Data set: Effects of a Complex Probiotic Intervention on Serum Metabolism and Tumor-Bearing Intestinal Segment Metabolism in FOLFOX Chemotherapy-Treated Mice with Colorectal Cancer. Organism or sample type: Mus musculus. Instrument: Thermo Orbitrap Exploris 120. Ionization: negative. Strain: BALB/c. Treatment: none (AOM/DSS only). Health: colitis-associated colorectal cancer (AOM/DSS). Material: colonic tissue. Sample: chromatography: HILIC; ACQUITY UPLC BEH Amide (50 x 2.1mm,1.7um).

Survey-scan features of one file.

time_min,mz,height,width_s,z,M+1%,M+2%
2.84,811.005,1.7e5,3,-,-,-
2.84,1043.061,1.6e5,5,-,-,-
2.84,795.029,1.2e5,3,-,-,-
2.84,1061.034,1.0e5,4,-,-,-
2.86,396.004,1.7e6,5,1,21,24
2.86,411.981,1.2e6,5,1,9,13
2.86,331.011,1.1e6,6,1,17,20
2.86,346.988,9.0e5,8,1,7,10
2.86,242.051,8.6e5,5,-,-,-
2.86,331.263,4.0e5,81,1,23,-
2.86,809.010,3.7e5,4,-,-,-
2.86,683.996,3.3e5,4,-,-,-
2.86,793.036,3.1e5,4,-,-,-
2.86,543.011,2.9e5,4,-,-,-
2.86,668.023,2.5e5,4,-,-,-
2.86,699.968,1.3e5,3,-,-,-
2.86,956.003,1.3e5,3,-,-,-
2.86,685.991,1.3e5,3,-,-,-
2.86,413.289,1.2e5,111,-,-,-
2.86,824.983,1.1e5,3,-,-,-
2.86,936.019,1.0e5,5,-,-,-
2.87,134.049,6.7e5,3,-,-,-
2.87,558.981,5.8e5,4,1,18,28
2.87,333.986,4.5e5,5,1,16,27
2.87,543.001,3.6e5,5,1,32,44
2.87,493.983,3.4e5,4,1,15,26
2.87,275.031,3.0e5,3,-,-,-
2.87,478.007,2.7e5,5,1,31,33
2.87,705.975,2.3e5,3,-,-,-
2.87,830.987,2.0e5,3,-,-,-
2.87,574.954,1.9e5,5,-,-,-
2.87,689.999,1.4e5,3,-,-,-
2.87,564.996,1.3e5,4,-,-,-
2.87,227.066,1.3e5,15,-,-,-
2.87,721.949,1.3e5,4,-,-,-
2.87,640.979,1.2e5,4,-,-,-
2.88,217.082,1.0e6,3,-,-,-
2.88,209.948,6.3e5,5,1,11,15
2.88,417.999,5.7e5,5,-,-,-
2.88,433.973,5.0e5,5,-,-,-
2.88,301.201,5.0e5,3,-,-,-
2.88,258.082,4.3e5,4,-,-,-
2.88,349.963,2.9e5,5,-,-,-
2.88,221.983,2.5e5,8,-,-,-
2.88,274.060,2.5e5,3,-,-,-
2.88,198.074,2.3e5,3,-,-,-
2.88,580.969,1.8e5,4,-,-,-
2.88,353.005,1.7e5,5,-,-,-
2.88,323.075,1.7e5,3,-,-,-
2.88,496.957,1.5e5,4,-,-,-
2.88,368.980,1.4e5,5,-,-,-
2.88,368.116,1.2e5,4,-,-,-
2.88,449.947,1.2e5,4,-,-,-
2.88,480.981,1.2e5,5,-,-,-
2.89,266.018,1.4e6,10,1,14,17
2.89,281.995,1.3e6,7,1,7,-
2.89,341.082,1.0e6,9,1,12,-
2.89,206.010,7.3e5,7,-,-,-
2.89,302.072,5.9e5,9,-,-,-
2.89,267.145,4.4e5,4,1,12,-
2.89,428.990,4.0e5,5,1,16,19
2.89,413.014,3.9e5,5,1,22,21
2.89,328.235,2.3e5,57,-,-,-
2.89,276.101,2.1e5,3,-,-,-
2.89,424.006,2.1e5,6,-,-,-
2.89,355.980,1.9e5,5,-,-,-
2.89,510.992,1.7e5,5,-,-,-
2.89,288.119,1.6e5,3,-,-,-
2.89,444.965,1.5e5,5,-,-,-
2.89,575.986,1.5e5,4,-,-,-
2.89,350.108,1.5e5,4,-,-,-
2.89,163.999,1.4e5,7,-,-,-
2.89,489.000,1.3e5,5,-,-,-
2.89,271.967,1.2e5,5,-,-,-
2.89,415.989,1.1e5,5,-,-,-
2.89,139.026,1.1e5,9,-,-,-
2.89,244.082,1.1e5,5,-,-,-
2.89,518.950,1.0e5,3,-,-,-
2.90,182.031,1.1e6,9,1,6,-
2.90,348.021,5.3e5,5,1,20,15
2.90,363.997,5.1e5,5,1,10,14
2.90,224.958,4.6e5,6,-,-,-
2.90,284.970,3.5e5,6,-,-,-
2.90,268.992,3.3e5,5,-,-,-
2.90,253.030,1.8e5,9,-,-,-
2.90,350.995,1.7e5,5,-,-,-
2.90,379.972,1.6e5,6,-,-,-
2.90,329.027,1.5e5,5,-,-,-
2.90,431.965,1.4e5,5,-,-,-
2.90,240.035,1.3e5,9,-,-,-
2.90,351.114,1.2e5,3,-,-,-
2.90,371.954,1.2e5,5,-,-,-
2.91,167.020,9.2e5,7,-,-,-
2.91,180.066,5.4e5,3,-,-,-
2.91,445.999,2.2e5,5,-,-,-
2.91,366.972,1.7e5,5,-,-,-
2.91,255.018,1.6e5,9,-,-,-
2.91,430.023,1.6e5,5,-,-,-
2.91,461.974,1.5e5,5,-,-,-
2.92,429.135,7.2e5,4,1,15,-
2.92,343.036,2.9e5,6,-,-,-
2.92,116.928,1.7e5,8,-,-,-
2.92,371.050,1.2e5,8,-,-,-
2.93,283.027,7.6e5,7,1,18,12
2.93,219.977,7.5e5,6,-,-,-
2.93,299.004,6.2e5,10,1,8,-
2.93,203.999,5.0e5,6,1,12,14
2.93,359.013,4.9e5,6,1,22,13
2.93,381.006,3.1e5,6,-,-,-
2.93,174.992,2.5e5,8,-,-,-
2.93,365.030,2.3e5,5,1,29,-
2.93,286.002,2.0e5,5,-,-,-
2.93,441.016,1.9e5,5,-,-,-
2.93,374.991,1.8e5,6,-,-,-
2.93,301.979,1.8e5,6,-,-,-
2.93,222.951,1.6e5,5,-,-,-
2.93,223.019,1.5e5,6,-,-,-
2.93,206.974,1.4e5,5,-,-,-
2.93,463.008,1.3e5,5,-,-,-
2.93,383.980,1.1e5,5,-,-,-
2.93,361.988,1.1e5,5,-,-,-
2.93,456.991,1.1e5,6,-,-,-
2.93,236.991,1.0e5,7,-,-,-
2.95,247.093,6.4e5,3,-,-,-
2.95,202.071,3.9e5,3,-,-,-
2.95,238.049,2.1e5,3,-,-,-
2.95,223.081,1.1e5,4,-,-,-
2.96,256.067,1.4e6,3,-,-,-
2.96,244.129,6.6e5,3,-,-,-
2.96,236.004,5.4e5,9,-,-,-
2.96,236.051,3.2e5,7,-,-,-
2.96,338.069,2.6e5,3,-,-,-
2.96,123.902,2.5e5,57,-,-,-
2.96,99.006,2.3e5,7,-,-,-
2.96,173.092,1.9e5,3,-,-,-
2.96,199.072,1.7e5,3,-,-,-
2.96,316.088,1.7e5,3,-,-,-
2.96,443.114,1.6e5,7,-,-,-
2.96,318.129,1.4e5,3,-,-,-
2.96,283.077,1.3e5,7,-,-,-
2.96,226.995,1.2e5,8,-,-,-
2.97,143.991,4.7e5,6,-,-,-
2.97,215.128,4.5e5,3,-,-,-
2.97,272.044,4.2e5,3,-,-,-
2.97,354.045,2.7e5,3,-,-,-
2.97,224.067,2.4e5,5,-,-,-
2.97,135.030,1.9e5,30,-,-,-
2.97,315.080,1.8e5,5,-,-,-
2.97,270.083,1.8e5,5,-,-,-
2.97,196.059,1.6e5,4,-,-,-
2.97,352.056,1.3e5,3,-,-,-
2.97,125.900,1.3e5,40,-,-,-
2.97,360.106,1.2e5,3,-,-,-
2.97,274.140,1.1e5,3,-,-,-
2.98,344.037,3.6e5,9,-,-,-
2.98,452.022,1.9e5,3,-,-,-
2.98,399.954,1.2e5,2,-,-,-
2.98,262.954,1.2e5,5,-,-,-
2.99,116.035,1.3e6,3,-,-,-
2.99,162.939,1.1e6,3,-,-,-
2.99,376.905,4.5e5,2,-,-,-
2.99,278.928,4.2e5,3,-,-,-
2.99,314.979,2.5e5,7,-,-,-
2.99,215.006,1.4e5,2,-,-,-
2.99,165.019,1.1e5,14,-,-,-
3.00,75.008,8.4e5,16,-,-,-
3.00,236.860,4.6e5,3,-,-,-
3.00,412.955,2.8e5,19,-,-,-
3.00,187.072,2.3e5,3,-,-,-
3.00,411.884,1.0e5,14,-,-,-
3.01,139.051,7.7e5,3,-,-,-
3.01,154.036,5.6e5,29,-,-,-
3.01,134.047,4.9e5,5,-,-,-
3.01,189.087,3.5e5,3,-,-,-
3.01,230.114,2.2e5,3,-,-,-
3.03,171.077,1.3e6,3,-,-,-
3.03,142.975,9.4e5,4,-,-,-
3.03,119.016,8.7e5,3,-,-,-
3.03,212.032,5.4e5,4,-,-,-
3.03,737.782,4.3e5,3,-,-,-
3.03,434.946,3.9e5,3,-,-,-
3.03,214.048,3.8e5,3,-,-,-
3.03,336.970,3.4e5,3,-,-,-
3.03,187.000,3.4e5,3,-,-,-
3.03,982.719,3.3e5,3,-,-,-
3.03,744.850,3.2e5,3,-,-,-
3.03,262.092,3.0e5,4,-,-,-
3.03,278.087,2.8e5,3,-,-,-
3.03,233.077,2.6e5,3,-,-,-
3.03,808.722,2.5e5,5,2,60,-
3.03,148.040,2.4e5,4,-,-,-
3.03,177.039,2.4e5,3,-,-,-
3.03,980.738,2.2e5,3,-,-,-
3.03,954.695,2.1e5,3,-,-,-
3.03,238.993,2.0e5,5,-,-,-
3.03,191.066,2.0e5,3,-,-,-
3.03,835.758,2.0e5,3,-,-,-
3.03,173.056,2.0e5,4,-,-,-
3.03,221.154,1.9e5,3,-,-,-
3.03,173.008,1.9e5,3,-,-,-
3.03,307.122,1.7e5,3,-,-,-
3.03,888.708,1.7e5,7,-,-,-
3.03,159.029,1.7e5,17,-,-,-
3.03,639.803,1.6e5,5,-,-,-
3.03,454.897,1.5e5,5,-,-,-
3.03,401.208,1.5e5,4,-,-,-
3.03,746.828,1.5e5,5,-,-,-
3.03,688.302,1.4e5,3,-,-,-
3.03,102.019,1.4e5,5,-,-,-
3.03,510.883,1.3e5,5,-,-,-
3.03,97.978,1.3e5,3,-,-,-
3.03,453.895,1.2e5,3,-,-,-
3.03,640.795,1.2e5,5,1,66,-
3.03,1026.626,1.2e5,5,-,-,-
3.03,132.946,1.1e5,7,-,-,-
3.03,708.272,1.1e5,3,-,-,-
3.03,377.208,1.0e5,5,-,-,-
3.03,211.012,1.0e5,4,-,-,-
3.04,784.785,1.4e6,4,1,27,72
3.04,87.008,1.3e6,3,-,-,-
3.04,648.850,1.3e6,4,1,17,50
3.04,646.874,9.9e5,3,-,-,-
3.04,550.875,9.2e5,5,1,16,41
3.04,179.037,7.6e5,3,-,-,-
3.04,604.863,7.0e5,4,1,11,49
3.04,882.762,6.1e5,3,1,30,-
3.04,884.747,6.1e5,3,-,-,-
3.04,452.899,5.0e5,4,-,-,-
3.04,788.758,4.8e5,3,-,-,-
3.04,886.725,4.0e5,4,1,35,-
3.04,787.764,3.8e5,4,-,-,-
3.04,756.759,3.6e5,4,-,-,-
3.04,757.751,3.6e5,4,-,-,-
3.04,352.211,3.6e5,4,-,-,-
3.04,855.728,3.5e5,3,-,-,-
3.04,984.704,3.3e5,3,1,44,72
3.04,806.737,3.3e5,4,1,82,-
3.04,736.789,3.3e5,3,-,-,-
3.04,689.783,3.3e5,10,-,-,-
3.04,708.763,3.2e5,5,-,-,-
3.04,738.775,3.2e5,4,-,-,-
3.04,905.706,3.1e5,3,1,87,61
3.04,658.782,3.1e5,5,-,-,-
3.04,856.720,2.9e5,3,2,56,-
3.04,805.746,2.6e5,3,-,-,-
3.04,454.917,2.6e5,3,-,-,-
3.04,758.744,2.6e5,5,2,53,-
3.04,836.754,2.5e5,3,-,-,-
3.04,955.688,2.5e5,3,-,-,-
3.04,824.721,2.5e5,5,1,45,-
3.04,147.029,2.3e5,4,-,-,-
3.04,706.775,2.3e5,3,-,-,-
3.04,885.739,2.2e5,3,-,-,-
3.04,379.224,2.2e5,5,-,-,-
3.04,657.788,2.1e5,4,-,-,-
3.04,854.735,2.1e5,3,-,-,-
3.04,312.011,2.1e5,3,-,-,-
3.04,904.717,2.0e5,3,-,-,-
3.04,742.776,1.9e5,5,-,-,-
3.04,804.752,1.9e5,3,-,-,-
3.04,353.208,1.8e5,6,-,-,-
3.04,1004.677,1.8e5,3,-,-,-
3.04,1022.660,1.8e5,3,-,-,-
3.04,356.939,1.8e5,3,-,-,-
3.04,1005.668,1.8e5,3,1,80,-
3.04,532.923,1.7e5,3,-,-,-
3.04,237.061,1.7e5,4,-,-,-
3.04,1024.642,1.6e5,3,1,85,-
3.04,738.283,1.6e5,3,-,-,-
3.04,856.228,1.6e5,3,-,-,-
3.04,789.748,1.6e5,7,-,-,-
3.04,510.932,1.5e5,17,-,-,-
3.04,189.066,1.5e5,5,-,-,-
3.04,840.755,1.5e5,4,-,-,-
3.04,740.762,1.4e5,4,-,-,-
3.04,1123.614,1.4e5,3,-,-,-
3.04,112.988,1.4e5,4,-,-,-
3.04,262.022,1.4e5,3,-,-,-
3.04,807.238,1.3e5,3,-,-,-
3.04,709.258,1.3e5,6,-,-,-
3.04,924.682,1.3e5,5,-,-,-
3.04,172.985,1.3e5,4,-,-,-
3.04,86.024,1.3e5,3,-,-,-
3.04,689.293,1.2e5,3,-,-,-
3.04,739.275,1.2e5,3,-,-,-
3.04,906.207,1.2e5,3,1,91,-
3.04,975.654,1.2e5,3,-,-,-
3.04,758.249,1.2e5,4,-,-,-
3.04,922.696,1.2e5,5,-,-,-
3.04,876.690,1.2e5,4,-,-,-
3.04,788.264,1.1e5,3,-,-,-
3.04,592.832,1.1e5,3,-,-,-
3.04,875.698,1.1e5,3,-,-,-
3.04,842.751,1.1e5,3,-,-,-
3.04,412.906,1.1e5,4,-,-,-
3.04,652.852,1.1e5,3,-,-,-
3.04,1055.649,1.1e5,3,-,-,-
3.04,494.852,1.0e5,9,-,-,-
3.04,381.240,1.0e5,5,-,-,-
3.05,99.008,5.1e5,7,-,-,-
3.05,707.769,3.8e5,4,-,-,-
3.05,137.996,3.0e5,11,-,-,-
3.05,690.784,2.8e5,8,-,-,-
3.05,150.041,2.3e5,5,-,-,-
3.05,926.665,1.6e5,6,1,53,-
3.05,790.740,1.5e5,3,-,-,-
3.05,908.685,1.4e5,4,-,-,-
3.05,828.688,1.4e5,7,-,-,-
3.05,988.667,1.4e5,6,-,-,-
3.05,859.700,1.4e5,4,-,-,-
3.05,808.226,1.2e5,4,-,-,-
3.05,744.775,1.2e5,5,-,-,-
3.05,608.799,1.2e5,5,-,-,-
3.06,114.980,5.2e5,10,-,-,-
3.06,219.098,5.0e5,3,-,-,-
3.06,644.798,2.8e5,10,-,-,-
3.06,659.773,2.7e5,6,-,-,-
3.06,726.744,2.6e5,9,1,45,-
3.06,202.938,1.5e5,3,-,-,-
3.06,809.710,1.5e5,6,-,-,-
3.06,609.792,1.5e5,7,-,-,-
3.06,678.747,1.3e5,6,-,-,-
3.06,396.875,1.2e5,8,-,-,-
3.06,827.698,1.1e5,6,-,-,-
3.07,155.020,9.5e5,7,-,-,-
3.07,158.970,7.6e5,10,-,-,-
3.07,709.753,2.0e5,7,-,-,-
3.07,116.959,1.5e5,9,-,-,-
3.07,680.734,1.4e5,6,-,-,-
3.07,710.741,1.2e5,7,2,82,-
3.08,244.093,7.1e5,3,-,-,-
3.08,546.821,5.1e5,10,-,-,-
3.08,688.788,4.9e5,5,-,-,-
3.08,72.993,4.3e5,18,-,-,-
3.08,628.767,3.8e5,7,1,34,41
3.08,242.043,2.2e5,3,-,-,-
3.08,728.726,2.2e5,8,-,-,-
3.08,548.820,2.1e5,11,-,-,-
3.08,160.949,1.8e5,8,-,-,-
3.08,646.797,1.6e5,9,-,-,-
3.08,679.740,1.5e5,4,-,-,-
3.08,729.720,1.4e5,8,-,-,-
3.08,829.678,1.2e5,3,-,-,-
3.08,731.702,1.2e5,5,-,-,-
3.08,928.643,1.0e5,7,-,-,-
3.09,448.845,1.0e6,7,1,8,36
3.09,432.814,7.5e5,8,1,7,38
3.09,492.834,4.9e5,9,-,-,-
3.09,530.790,4.8e5,7,1,8,38
3.09,590.810,4.4e5,7,-,-,-
3.09,102.056,3.3e5,5,-,-,-
3.09,592.811,2.0e5,11,-,-,-
3.09,494.833,2.0e5,9,-,-,-
3.09,630.747,1.9e5,5,-,-,-
3.09,690.770,1.8e5,5,1,63,52
3.09,396.856,1.8e5,8,-,-,-
3.09,730.707,1.7e5,5,-,-,-
3.09,790.729,1.5e5,4,-,-,-
3.09,631.741,1.4e5,6,1,58,-
3.09,610.784,1.3e5,8,-,-,-
3.09,592.788,1.0e5,5,-,-,-
3.10,334.837,1.3e6,8,1,5,29
3.10,394.858,4.2e5,9,-,-,-
3.10,292.827,1.5e5,9,-,-,-
3.10,532.768,1.4e5,6,1,47,37
3.11,189.087,1.2e6,3,-,-,-
3.11,252.892,1.1e6,10,1,4,21
3.11,296.882,3.0e5,10,-,-,-
3.11,238.858,2.7e5,10,-,-,-
3.11,161.944,2.3e5,10,-,-,-
3.11,117.954,2.0e5,14,-,-,-
3.11,390.803,1.2e5,7,-,-,-
3.11,396.837,1.1e5,7,-,-,-
3.11,494.813,1.1e5,6,-,-,-
3.13,233.077,2.9e5,3,-,-,-
3.13,451.819,1.9e5,9,-,-,-
3.13,434.793,1.5e5,7,-,-,-
3.14,236.860,1.3e6,10,-,-,-
3.14,493.830,3.1e5,10,-,-,-
3.14,591.807,3.0e5,10,-,-,-
3.14,181.014,2.2e5,14,-,-,-
3.14,201.112,1.3e5,3,-,-,-
3.15,159.965,8.8e5,17,-,-,-
3.15,395.853,3.5e5,10,-,-,-
3.15,353.843,2.9e5,10,-,-,-
3.15,572.858,2.9e5,11,1,12,35
3.15,304.114,2.5e5,2,-,-,-
3.15,670.835,1.9e5,14,-,-,-
3.15,496.953,1.4e5,17,-,-,-
3.15,730.843,1.4e5,9,-,-,-
3.15,509.861,1.3e5,13,-,-,-
3.15,397.851,1.0e5,9,-,-,-
3.15,495.829,1.0e5,10,-,-,-
3.16,167.020,6.1e5,3,-,-,-
3.16,171.066,2.6e5,5,-,-,-
3.16,297.876,1.6e5,12,-,-,-
3.16,530.847,1.4e5,10,-,-,-
3.17,175.072,1.0e6,3,-,-,-
3.17,273.049,1.5e5,5,-,-,-
3.17,337.811,1.3e5,9,-,-,-
